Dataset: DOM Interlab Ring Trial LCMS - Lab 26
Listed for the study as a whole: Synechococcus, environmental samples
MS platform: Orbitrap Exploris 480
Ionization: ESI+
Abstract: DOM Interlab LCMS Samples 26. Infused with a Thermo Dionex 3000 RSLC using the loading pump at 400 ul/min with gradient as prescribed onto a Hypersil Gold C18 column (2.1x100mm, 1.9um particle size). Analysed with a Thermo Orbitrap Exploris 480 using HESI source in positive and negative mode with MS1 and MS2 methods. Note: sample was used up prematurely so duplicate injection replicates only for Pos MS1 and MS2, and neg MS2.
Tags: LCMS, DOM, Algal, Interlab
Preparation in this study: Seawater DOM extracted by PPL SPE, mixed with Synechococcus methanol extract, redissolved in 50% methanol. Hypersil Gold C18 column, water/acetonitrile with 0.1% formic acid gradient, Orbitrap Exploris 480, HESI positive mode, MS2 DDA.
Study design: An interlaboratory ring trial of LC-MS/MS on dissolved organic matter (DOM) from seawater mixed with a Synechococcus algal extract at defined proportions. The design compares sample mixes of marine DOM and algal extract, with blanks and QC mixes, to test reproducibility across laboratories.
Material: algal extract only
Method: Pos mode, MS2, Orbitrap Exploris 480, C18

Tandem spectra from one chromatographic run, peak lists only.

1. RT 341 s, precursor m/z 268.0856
│ mass │ I(rel) (%) │
│ 86.0714 │ 3 │
│ 136.0621 │ 3 │
│ 202.0777 │ 100 │
│ 203.0829 │ 18 │
│ 227.0589 │ 4 │
│ 245.0696 │ 25 │
│ 263.0805 │ 7 │

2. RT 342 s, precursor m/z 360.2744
│ mass │ I(rel) (%) │
│ 114.1275 │ 4 │
│ 151.0115 │ 3 │
│ 198.9764 │ 3 │
│ 202.0777 │ 100 │
│ 203.0839 │ 21 │
│ 246.1701 │ 7 │
│ 356.1976 │ 3 │

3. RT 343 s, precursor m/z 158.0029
│ mass │ I(rel) (%) │
│ 97.0075 │ 14 │
│ 106.9919 │ 19 │
│ 125.0025 │ 100 │
│ 130.0079 │ 5 │
│ 148.0185 │ 15 │
│ 158.0028 │ 10 │

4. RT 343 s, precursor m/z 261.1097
│ mass │ I(rel) (%) │
│ 62.0015 │ 2 │
│ 93.0700 │ 2 │
│ 112.8717 │ 2 │
│ 121.1013 │ 2 │
│ 124.1266 │ 2 │
│ 182.9152 │ 2 │
│ 202.0777 │ 57 │
│ 203.0824 │ 12 │
│ 233.1145 │ 12 │
│ 261.1096 │ 100 │

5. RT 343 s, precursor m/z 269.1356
│ mass │ I(rel) (%) │
│ 95.0855 │ 7 │
│ 109.1011 │ 4 │
│ 129.1385 │ 4 │
│ 149.1322 │ 4 │
│ 163.1116 │ 5 │
│ 202.0777 │ 100 │
│ 203.0844 │ 15 │
│ 223.1329 │ 5 │
│ 237.1113 │ 4 │
│ 269.1362 │ 74 │

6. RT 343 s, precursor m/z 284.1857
│ mass │ I(rel) (%) │
│ 50.0171 │ 4 │
│ 80.0977 │ 4 │
│ 88.0571 │ 4 │
│ 136.1126 │ 4 │
│ 137.0961 │ 4 │
│ 202.0777 │ 100 │
│ 203.0830 │ 19 │
│ 239.1279 │ 5 │

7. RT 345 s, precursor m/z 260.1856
│ mass │ I(rel) (%) │
│ 125.0963 │ 3 │
│ 126.0996 │ 5 │
│ 202.0777 │ 100 │
│ 203.0822 │ 16 │
│ 242.1175 │ 6 │
│ 243.1008 │ 3 │
│ 260.1844 │ 11 │

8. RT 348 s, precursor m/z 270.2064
│ mass │ I(rel) (%) │
│ 123.0804 │ 8 │
│ 202.0777 │ 100 │
│ 203.0837 │ 20 │
│ 230.0956 │ 5 │
│ 270.2061 │ 5 │

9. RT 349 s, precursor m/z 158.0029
│ mass │ I(rel) (%) │
│ 97.0076 │ 14 │
│ 106.9919 │ 19 │
│ 125.0025 │ 100 │
│ 130.0079 │ 5 │
│ 148.0185 │ 18 │
│ 158.0029 │ 11 │

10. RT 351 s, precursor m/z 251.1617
│ mass │ I(rel) (%) │
│ 158.0844 │ 3 │
│ 167.1064 │ 4 │
│ 173.0962 │ 4 │
│ 191.1060 │ 4 │
│ 193.0842 │ 5 │
│ 202.0777 │ 100 │
│ 203.0845 │ 20 │
│ 215.1431 │ 3 │
│ 233.1183 │ 4 │
│ 251.1618 │ 62 │

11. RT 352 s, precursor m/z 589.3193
│ mass │ I(rel) (%) │
│ 153.1163 │ 2 │
│ 154.0089 │ 2 │
│ 202.0777 │ 61 │
│ 203.0827 │ 12 │
│ 537.5827 │ 2 │
│ 557.9078 │ 2 │
│ 589.3195 │ 100 │

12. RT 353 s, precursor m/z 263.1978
│ mass │ I(rel) (%) │
│ 125.0823 │ 3 │
│ 134.0603 │ 2 │
│ 190.1228 │ 3 │
│ 202.0777 │ 22 │
│ 203.0830 │ 4 │
│ 204.1385 │ 8 │
│ 207.1353 │ 68 │
│ 246.1852 │ 13 │
│ 263.1979 │ 100 │

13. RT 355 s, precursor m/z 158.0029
│ mass │ I(rel) (%) │
│ 97.0075 │ 15 │
│ 106.9919 │ 17 │
│ 125.0025 │ 100 │
│ 130.0079 │ 5 │
│ 148.0185 │ 18 │
│ 158.0028 │ 10 │

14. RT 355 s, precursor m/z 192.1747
│ mass │ I(rel) (%) │
│ 109.0648 │ 1 │
│ 110.0679 │ 1 │
│ 110.1043 │ 1 │
│ 123.9639 │ 1 │
│ 132.0885 │ 1 │
│ 135.0798 │ 1 │
│ 136.0755 │ 1 │
│ 136.0840 │ 1 │
│ 174.1356 │ 1 │
│ 192.1746 │ 100 │

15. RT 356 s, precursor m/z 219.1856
│ mass │ I(rel) (%) │
│ 95.0661 │ 2 │
│ 119.0853 │ 3 │
│ 131.0852 │ 3 │
│ 159.1163 │ 3 │
│ 173.0955 │ 4 │
│ 177.1268 │ 4 │
│ 201.0911 │ 4 │
│ 202.0777 │ 74 │
│ 203.0839 │ 16 │
│ 219.1847 │ 100 │

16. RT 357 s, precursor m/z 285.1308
│ mass │ I(rel) (%) │
│ 153.0333 │ 3 │
│ 202.0777 │ 100 │
│ 203.0836 │ 16 │
│ 285.1308 │ 99 │

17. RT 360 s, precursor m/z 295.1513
│ mass │ I(rel) (%) │
│ 82.0232 │ 4 │
│ 99.0442 │ 4 │
│ 123.0418 │ 8 │
│ 123.0806 │ 4 │
│ 157.0183 │ 3 │
│ 202.0777 │ 100 │
│ 203.0846 │ 23 │
│ 235.1316 │ 5 │
│ 237.1098 │ 6 │
│ 295.1517 │ 60 │

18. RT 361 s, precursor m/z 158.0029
│ mass │ I(rel) (%) │
│ 97.0076 │ 12 │
│ 106.9919 │ 19 │
│ 125.0025 │ 100 │
│ 130.0079 │ 4 │
│ 148.0185 │ 18 │
│ 158.0029 │ 9 │

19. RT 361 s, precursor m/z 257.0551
│ mass │ I(rel) (%) │
│ 74.9601 │ 3 │
│ 142.1230 │ 4 │
│ 152.8218 │ 4 │
│ 175.1125 │ 4 │
│ 202.0777 │ 100 │
│ 203.0837 │ 18 │
│ 233.8899 │ 6 │
│ 257.0545 │ 19 │

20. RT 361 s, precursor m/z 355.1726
│ mass │ I(rel) (%) │
│ 202.0777 │ 100 │
│ 203.0832 │ 18 │
│ 308.9006 │ 4 │
│ 355.1725 │ 26 │

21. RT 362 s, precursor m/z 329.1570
│ mass │ I(rel) (%) │
│ 99.0440 │ 2 │
│ 183.0992 │ 7 │
│ 202.0777 │ 56 │
│ 203.0856 │ 11 │
│ 329.1570 │ 100 │

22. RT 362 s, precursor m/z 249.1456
│ mass │ I(rel) (%) │
│ 107.0854 │ 4 │
│ 161.0938 │ 10 │
│ 175.0754 │ 11 │
│ 193.0857 │ 13 │
│ 202.0777 │ 87 │
│ 203.0849 │ 17 │
│ 203.1430 │ 4 │
│ 213.1270 │ 5 │
│ 231.1378 │ 9 │
│ 249.1464 │ 100 │

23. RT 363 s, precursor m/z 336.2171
│ mass │ I(rel) (%) │
│ 171.1891 │ 3 │
│ 202.0777 │ 100 │
│ 203.0823 │ 17 │
│ 304.1907 │ 8 │
│ 336.2178 │ 36 │

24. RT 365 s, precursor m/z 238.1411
│ mass │ I(rel) (%) │
│ 160.1201 │ 8 │
│ 170.9331 │ 3 │
│ 178.1226 │ 4 │
│ 181.0861 │ 5 │
│ 182.0893 │ 4 │
│ 202.0777 │ 100 │
│ 203.0843 │ 17 │
│ 214.9235 │ 4 │
│ 220.1429 │ 3 │
│ 238.1398 │ 84 │

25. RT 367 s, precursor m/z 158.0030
│ mass │ I(rel) (%) │
│ 97.0076 │ 12 │
│ 106.9919 │ 17 │
│ 125.0025 │ 100 │
│ 130.0080 │ 6 │
│ 148.0186 │ 15 │
│ 158.0029 │ 9 │

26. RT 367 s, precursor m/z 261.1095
│ mass │ I(rel) (%) │
│ 70.0720 │ 3 │
│ 129.0766 │ 3 │
│ 173.0961 │ 5 │
│ 202.0777 │ 100 │
│ 203.0833 │ 19 │
│ 243.1379 │ 4 │
│ 261.1100 │ 74 │

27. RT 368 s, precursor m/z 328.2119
│ mass │ I(rel) (%) │
│ 128.1435 │ 4 │
│ 152.1227 │ 3 │
│ 202.0777 │ 100 │
│ 203.0831 │ 22 │
│ 271.0081 │ 3 │
│ 328.2113 │ 6 │

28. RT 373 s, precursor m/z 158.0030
│ mass │ I(rel) (%) │
│ 78.9969 │ 4 │
│ 97.0075 │ 10 │
│ 106.9919 │ 35 │
│ 125.0025 │ 100 │
│ 130.0079 │ 5 │
│ 148.0185 │ 17 │
│ 158.0029 │ 12 │

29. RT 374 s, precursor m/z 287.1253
│ mass │ I(rel) (%) │
│ 178.8563 │ 3 │
│ 202.0777 │ 100 │
│ 203.0832 │ 15 │
│ 287.1255 │ 28 │

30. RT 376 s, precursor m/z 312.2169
│ mass │ I(rel) (%) │
│ 202.0777 │ 100 │
│ 203.0828 │ 14 │
│ 267.1597 │ 4 │
│ 312.2177 │ 3 │
